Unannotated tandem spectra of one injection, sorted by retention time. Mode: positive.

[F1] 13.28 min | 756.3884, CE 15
164.905 (5) 232.894 (4) 253.754 (6) 261.001 (8) 266.997 (5) 281.052 (9) 355.069 (7) 410.870 (5) 415.027 (5) 474.829 (5) 503.113 (4) 543.365 (6) 551.627 (7) 600.642 (6) 664.355 (8) 690.357 (4) 691.342 (5) 691.373 (4) 696.919 (11) 713.337 (8) 745.150 (7) 756.390 (100).

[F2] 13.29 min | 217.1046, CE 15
109.010 (30) 118.062 (38) 139.010 (38) 146.081 (41) 150.107 (39) 160.094 (25) 161.071 (53) 162.103 (22) 162.133 (22) 169.183 (22) 173.025 (39) 175.096 (42) 175.987 (30) 188.118 (27) 189.117 (50) 203.141 (95) 217.106 (100).

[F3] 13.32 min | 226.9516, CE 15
103.925 (57) 106.075 (50) 121.088 (45) 128.119 (59) 133.073 (43) 136.075 (39) 140.967 (38) 148.086 (86) 149.071 (36) 151.179 (40) 154.013 (47) 156.802 (40) 163.835 (47) 165.987 (47) 175.079 (47) 185.126 (49) 187.125 (38) 190.078 (100) 205.101 (38) 209.773 (59) 213.057 (60) 216.002 (50).

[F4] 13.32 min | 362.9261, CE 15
110.885 (30) 114.068 (28) 132.988 (32) 158.964 (59) 158.969 (42) 162.048 (100) 186.047 (36) 194.892 (45) 194.926 (100) 194.960 (44) 211.097 (57) 219.972 (36) 225.820 (49) 230.089 (36) 232.808 (40) 236.118 (51) 245.100 (26) 319.145 (79) 324.246 (72) 326.852 (85) 330.967 (32) 354.779 (28).

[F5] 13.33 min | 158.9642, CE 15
119.085 (55) 128.864 (45) 142.066 (100) 143.071 (67) 144.064 (100) 144.070 (66) 146.094 (52) 157.087 (73).

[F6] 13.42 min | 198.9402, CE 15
107.010 (15) 112.988 (17) 114.956 (100) 115.956 (16) 115.965 (15) 115.977 (24) 138.966 (15) 140.897 (18) 155.059 (22) 156.070 (20).

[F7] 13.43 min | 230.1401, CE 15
109.049 (47) 115.965 (34) 118.919 (40) 125.935 (47) 129.951 (40) 130.899 (68) 130.907 (68) 132.079 (36) 132.882 (56) 132.904 (62) 134.940 (98) 145.018 (49) 148.906 (34) 150.915 (75) 150.945 (36) 151.988 (45) 158.969 (36) 168.917 (53) 173.100 (32) 173.932 (34) 217.090 (38) 230.138 (100).

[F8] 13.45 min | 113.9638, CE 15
100.130 (87) 100.729 (55) 102.212 (68) 104.704 (100) 104.938 (48) 105.758 (57) 108.717 (77) 109.436 (77) 110.616 (54) 112.194 (48).

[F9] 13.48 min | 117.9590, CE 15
118.086 (100).

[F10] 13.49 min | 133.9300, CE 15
115.062 (100).

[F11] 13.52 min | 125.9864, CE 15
106.337 (100).

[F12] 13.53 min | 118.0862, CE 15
102.398 (100) 118.084 (73) 118.089 (100).

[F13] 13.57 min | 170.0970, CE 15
100.957 (56) 107.094 (52) 131.931 (96) 132.955 (70) 144.078 (100) 155.066 (81).

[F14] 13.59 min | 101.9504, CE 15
100.401 (100).

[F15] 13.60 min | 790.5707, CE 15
110.070 (40) 188.896 (26) 233.042 (50) 321.249 (32) 352.152 (63) 354.994 (47) 366.896 (65) 390.113 (27) 398.990 (27) 400.004 (26) 452.189 (28) 467.695 (27) 498.169 (33) 512.165 (49) 520.305 (28) 579.025 (36) 657.329 (34) 684.392 (28) 694.224 (38) 771.522 (71) 773.854 (100) 783.396 (45).

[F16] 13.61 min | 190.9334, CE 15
105.963 (43) 107.049 (57) 109.930 (31) 109.961 (55) 111.969 (76) 115.035 (100) 133.038 (40) 134.892 (31) 167.074 (24).

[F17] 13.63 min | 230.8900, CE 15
102.022 (10) 105.961 (12) 126.106 (16) 128.941 (10) 130.908 (12) 131.894 (10) 132.904 (100) 133.904 (16) 134.887 (10) 150.914 (43) 150.950 (11) 152.901 (20) 152.905 (12) 168.927 (15) 172.905 (20) 173.080 (20) 174.918 (14) 192.942 (14) 193.938 (10) 194.906 (17) 204.837 (11) 209.872 (14).

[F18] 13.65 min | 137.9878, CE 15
100.957 (21) 102.094 (100) 103.087 (31) 103.913 (57) 110.963 (22) 116.102 (32) 120.982 (21) 125.135 (23) 126.168 (36) 129.993 (25) 130.063 (23).

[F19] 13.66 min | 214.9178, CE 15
102.022 (48) 116.929 (34) 118.922 (100) 120.967 (70) 134.945 (43) 153.915 (48) 157.959 (82) 167.012 (43) 183.071 (55) 190.849 (75) 195.906 (66).

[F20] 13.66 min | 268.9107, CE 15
112.924 (29) 118.919 (36) 133.902 (29) 149.910 (54) 156.893 (33) 158.914 (32) 166.934 (30) 167.878 (33) 167.918 (25) 169.889 (38) 171.921 (36) 180.919 (22) 183.939 (29) 190.893 (22) 212.879 (28) 217.917 (100) 225.132 (26) 226.933 (60) 230.953 (31) 247.818 (26) 248.828 (28) 257.048 (29).

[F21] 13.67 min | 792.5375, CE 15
180.159 (20) 219.994 (53) 248.180 (24) 312.053 (24) 345.096 (30) 358.182 (65) 417.887 (24) 448.451 (15) 452.752 (100) 523.965 (19) 547.877 (19) 570.320 (18) 611.516 (28) 616.707 (25) 620.582 (19) 620.720 (15) 641.490 (17) 661.630 (17) 672.604 (20) 687.437 (19) 695.125 (25) 726.013 (16).

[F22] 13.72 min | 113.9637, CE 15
107.275 (62) 110.243 (70) 111.552 (67) 112.416 (100).

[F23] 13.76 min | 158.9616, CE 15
116.062 (42) 117.935 (36) 118.042 (38) 125.906 (45) 128.064 (100) 155.878 (36).

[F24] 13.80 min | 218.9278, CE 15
114.958 (45) 115.054 (39) 116.915 (16) 118.920 (38) 120.953 (100) 121.953 (59) 122.949 (43) 122.966 (18) 123.027 (20) 132.900 (12) 132.904 (53) 133.914 (18) 138.965 (73) 144.958 (28) 145.066 (25) 150.914 (16) 151.051 (17) 151.919 (16) 189.924 (29) 205.104 (24) 210.903 (20).

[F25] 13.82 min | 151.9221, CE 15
110.060 (90) 113.962 (67) 137.644 (100).

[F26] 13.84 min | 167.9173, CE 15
115.053 (50) 115.921 (97) 116.932 (56) 120.890 (41) 122.066 (74) 129.093 (100) 130.950 (47) 158.992 (65) 159.044 (56).

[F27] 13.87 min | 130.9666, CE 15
130.066 (100).

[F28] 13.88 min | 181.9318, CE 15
111.461 (51) 140.960 (43) 152.062 (100).

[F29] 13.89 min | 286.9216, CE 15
126.949 (13) 127.864 (11) 130.976 (9) 163.839 (7) 166.939 (8) 167.093 (7) 173.912 (10) 178.895 (17) 192.869 (7) 205.864 (9) 209.872 (100) 209.894 (17) 209.936 (7) 210.260 (9) 212.869 (10) 212.875 (10) 227.884 (31) 228.885 (7) 231.282 (7) 247.035 (7) 250.895 (7) 260.767 (13).

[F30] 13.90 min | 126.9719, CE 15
122.481 (100).

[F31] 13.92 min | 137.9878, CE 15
100.911 (74) 114.013 (55) 118.874 (100) 119.944 (45) 125.900 (34).

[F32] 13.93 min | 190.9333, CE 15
107.049 (100) 110.072 (42) 114.008 (44) 114.960 (40) 122.971 (35) 129.906 (35) 132.903 (87) 134.033 (37) 134.900 (56) 135.045 (48) 136.849 (42) 150.914 (29) 159.151 (77) 160.938 (29) 175.792 (27) 177.023 (29).

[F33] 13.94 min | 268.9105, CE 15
134.893 (33) 141.102 (42) 145.953 (30) 148.924 (57) 149.905 (66) 149.909 (98) 150.915 (52) 166.931 (100) 167.918 (64) 168.925 (33) 181.923 (33) 182.932 (31) 185.903 (30) 192.787 (36) 192.906 (100) 196.880 (32) 202.840 (40) 203.860 (37) 209.940 (67) 210.880 (46) 227.784 (28) 242.790 (43).

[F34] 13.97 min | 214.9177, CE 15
101.941 (60) 102.926 (28) 103.866 (30) 116.930 (53) 118.143 (58) 118.919 (64) 118.924 (70) 119.883 (28) 143.076 (32) 143.849 (64) 149.057 (51) 156.915 (38) 156.977 (100) 176.006 (43) 185.190 (28) 188.071 (28) 192.126 (47) 192.878 (31) 198.086 (77) 199.033 (28) 203.252 (32) 206.832 (30).

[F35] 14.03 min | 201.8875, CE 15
114.961 (61) 115.072 (37) 117.967 (51) 146.902 (46) 147.962 (49) 149.908 (100) 167.919 (63) 194.870 (46).

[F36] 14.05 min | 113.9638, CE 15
102.677 (63) 109.156 (100).

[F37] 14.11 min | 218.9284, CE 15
100.851 (51) 101.876 (53) 115.056 (47) 118.921 (47) 120.953 (45) 125.082 (56) 135.047 (53) 136.932 (100) 138.966 (69) 140.960 (51) 151.924 (27) 152.932 (29) 157.898 (27) 189.901 (27) 192.871 (56) 197.219 (36) 199.034 (36) 202.156 (71) 203.080 (29) 204.256 (29) 207.873 (42) 214.194 (62).

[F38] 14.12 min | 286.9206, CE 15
114.861 (18) 129.906 (7) 149.904 (11) 157.896 (14) 174.852 (7) 174.921 (6) 192.872 (8) 199.873 (8) 202.900 (7) 203.862 (6) 209.873 (100) 210.072 (6) 210.871 (18) 210.878 (12) 211.868 (23) 211.875 (9) 227.876 (11) 227.883 (56) 229.884 (8) 246.858 (8) 250.908 (9) 270.770 (10).

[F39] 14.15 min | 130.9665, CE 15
117.057 (100).

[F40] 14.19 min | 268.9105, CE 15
121.004 (49) 132.905 (62) 146.927 (31) 148.925 (65) 149.193 (36) 149.904 (100) 150.920 (35) 166.934 (36) 173.026 (44) 179.786 (29) 182.935 (31) 188.792 (35) 192.869 (28) 206.792 (34) 210.880 (49) 210.894 (31) 216.883 (58) 216.940 (52) 225.137 (60) 246.933 (31) 249.312 (29) 252.058 (43).

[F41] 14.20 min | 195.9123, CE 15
118.919 (100) 120.955 (59) 136.932 (53) 145.937 (53) 156.970 (94).

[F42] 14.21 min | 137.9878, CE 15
100.957 (89) 105.428 (100).

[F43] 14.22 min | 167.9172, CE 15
112.954 (86) 120.950 (50) 143.059 (100) 151.084 (54).

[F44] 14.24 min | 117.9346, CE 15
105.766 (52) 106.826 (100) 107.666 (66) 107.844 (66) 111.375 (76) 114.820 (64).

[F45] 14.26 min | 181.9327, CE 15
110.980 (33) 128.061 (56) 132.907 (54) 154.080 (100) 155.956 (40) 160.181 (31) 168.179 (52).

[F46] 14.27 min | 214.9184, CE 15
101.938 (31) 108.995 (35) 116.931 (29) 118.921 (41) 133.909 (29) 134.939 (33) 151.922 (96) 155.920 (85) 169.926 (31) 174.903 (100) 191.115 (92) 192.872 (38) 204.834 (35).

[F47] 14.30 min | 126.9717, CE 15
101.881 (34) 108.136 (100) 109.078 (42) 109.993 (36).

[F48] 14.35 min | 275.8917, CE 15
132.906 (29) 133.911 (42) 141.129 (15) 144.070 (19) 149.906 (34) 150.917 (85) 151.926 (39) 156.896 (16) 167.916 (15) 171.036 (14) 172.860 (26) 178.908 (17) 188.893 (17) 195.911 (100) 199.905 (14) 201.047 (41) 205.909 (16) 213.925 (26) 217.924 (14) 218.863 (52) 236.111 (16) 238.839 (14).

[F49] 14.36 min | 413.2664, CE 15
190.171 (15) 227.886 (14) 248.824 (15) 249.837 (100) 266.788 (17) 282.809 (21) 283.824 (20) 293.795 (17) 300.884 (19) 304.761 (20) 311.839 (60) 324.266 (14) 325.167 (19) 332.101 (15) 337.800 (23) 337.814 (40) 353.760 (19) 355.771 (14) 357.764 (15) 367.800 (17) 377.783 (21) 391.802 (20).

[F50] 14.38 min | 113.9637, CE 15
106.508 (100).

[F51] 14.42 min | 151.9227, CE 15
113.963 (100) 138.346 (49).

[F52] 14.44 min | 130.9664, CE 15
100.116 (36) 103.099 (77) 106.868 (49) 108.018 (100).

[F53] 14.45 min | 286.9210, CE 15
116.946 (4) 141.032 (4) 152.903 (6) 171.860 (6) 180.845 (3) 189.867 (5) 192.872 (13) 193.113 (6) 197.949 (4) 198.909 (7) 209.873 (100) 210.874 (21) 211.026 (4) 211.869 (15) 212.872 (9) 227.883 (23) 227.890 (9) 228.880 (8) 229.877 (8) 246.897 (4) 250.901 (11) 278.325 (7).

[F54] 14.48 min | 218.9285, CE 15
118.921 (100) 122.913 (48) 130.911 (25) 133.907 (27) 136.931 (83) 138.964 (29) 151.923 (32) 157.168 (37) 158.909 (21) 167.917 (20) 168.922 (24) 184.883 (20) 198.950 (33) 207.225 (40).

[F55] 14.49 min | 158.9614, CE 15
103.012 (100) 103.057 (74).

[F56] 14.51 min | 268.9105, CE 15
106.982 (24) 142.907 (35) 143.957 (54) 150.916 (100) 166.933 (31) 169.837 (22) 169.915 (19) 172.893 (39) 174.948 (21) 181.048 (33) 190.895 (23) 208.888 (30) 209.006 (19) 210.882 (68) 214.969 (23) 215.878 (30) 220.097 (27) 221.039 (20) 224.992 (22) 229.895 (31) 261.312 (38) 264.797 (27).

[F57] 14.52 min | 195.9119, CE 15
102.071 (31) 120.950 (40) 136.930 (46) 138.959 (16) 138.965 (100) 173.175 (31).

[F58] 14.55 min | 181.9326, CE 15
109.088 (63) 128.300 (74) 146.213 (57) 149.904 (63) 155.045 (100).

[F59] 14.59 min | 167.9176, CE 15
112.956 (43) 115.056 (100) 131.935 (32).

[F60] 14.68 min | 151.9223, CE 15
113.965 (100).

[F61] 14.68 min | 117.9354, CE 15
118.087 (100).

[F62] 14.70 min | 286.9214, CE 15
100.074 (11) 102.989 (8) 132.904 (13) 137.833 (13) 165.199 (9) 166.929 (14) 205.829 (10) 208.892 (11) 209.873 (100) 210.872 (21) 210.883 (18) 210.936 (9) 210.993 (8) 212.866 (17) 227.880 (19) 228.178 (8) 229.883 (12) 230.883 (19) 250.900 (18) 261.828 (11) 266.926 (12) 277.059 (8).

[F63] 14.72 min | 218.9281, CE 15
118.921 (60) 120.951 (22) 130.926 (27) 132.904 (56) 136.923 (19) 136.931 (100) 150.914 (25) 151.920 (55) 153.916 (24) 168.884 (19) 171.152 (20) 177.048 (18) 179.952 (25) 212.942 (18).

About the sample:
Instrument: Waters SYNAPT G2-S
